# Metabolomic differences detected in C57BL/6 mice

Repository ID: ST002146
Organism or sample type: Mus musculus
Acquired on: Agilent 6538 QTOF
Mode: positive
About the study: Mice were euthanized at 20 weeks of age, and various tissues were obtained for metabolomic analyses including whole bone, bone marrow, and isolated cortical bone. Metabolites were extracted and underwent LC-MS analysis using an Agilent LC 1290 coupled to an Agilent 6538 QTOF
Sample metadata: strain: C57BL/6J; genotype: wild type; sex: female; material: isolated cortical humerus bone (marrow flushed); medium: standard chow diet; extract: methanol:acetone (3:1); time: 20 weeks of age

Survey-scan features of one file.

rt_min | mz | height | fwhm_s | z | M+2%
4.62 | 222.864 | 2.0e3 | 8 | - | -
4.64 | 217.103 | 3.7e3 | 46 | - | -
4.64 | 381.719 | 1.5e3 | 5 | - | -
4.64 | 331.204 | 1.3e3 | 26 | - | -
4.66 | 101.114 | 6.0e3 | 45 | - | -
4.66 | 690.376 | 5.1e3 | 10 | 2 | -
4.66 | 671.932 | 3.7e3 | 11 | 2 | -
4.66 | 806.497 | 3.0e3 | 12 | - | -
4.66 | 760.467 | 2.9e3 | 11 | - | -
4.66 | 404.198 | 1.8e3 | 8 | - | -
4.66 | 196.874 | 1.5e3 | 8 | - | -
4.66 | 215.119 | 1.2e3 | 11 | - | -
4.69 | 393.323 | 6.8e3 | 8 | 2 | -
4.69 | 113.105 | 6.3e3 | 11 | - | -
4.69 | 240.241 | 6.1e3 | 16 | - | -
4.69 | 133.076 | 4.9e3 | 19 | - | -
4.69 | 210.048 | 4.8e3 | 10 | - | -
4.69 | 457.268 | 3.2e3 | 7 | - | -
4.69 | 249.058 | 1.7e3 | 15 | - | -
4.69 | 389.243 | 1.2e3 | 37 | - | -
4.71 | 165.050 | 7.8e3 | 7 | - | -
4.71 | 706.395 | 7.2e3 | 12 | 2 | -
4.71 | 226.043 | 6.9e3 | 11 | - | -
4.71 | 119.048 | 4.3e3 | 8 | - | -
4.71 | 182.075 | 3.6e3 | 7 | - | -
4.71 | 131.046 | 2.5e3 | 4 | - | -
4.71 | 238.186 | 2.3e3 | 8 | - | -
4.71 | 746.957 | 1.8e3 | 8 | - | -
4.71 | 349.176 | 1.5e3 | 8 | - | -
4.71 | 143.149 | 1.4e3 | 15 | - | -
4.71 | 242.255 | 1.3e3 | 10 | - | -
4.71 | 473.268 | 1.2e3 | 7 | - | -
4.73 | 156.135 | 6.1e3 | 8 | - | -
4.73 | 129.098 | 5.9e3 | 5 | - | -
4.73 | 441.323 | 5.2e3 | 5 | - | -
4.73 | 214.222 | 3.5e3 | 10 | - | -
4.73 | 820.513 | 3.5e3 | 11 | - | -
4.73 | 810.482 | 2.8e3 | 5 | - | -
4.73 | 149.110 | 2.0e3 | 11 | - | -
4.73 | 738.966 | 1.7e3 | 10 | - | -
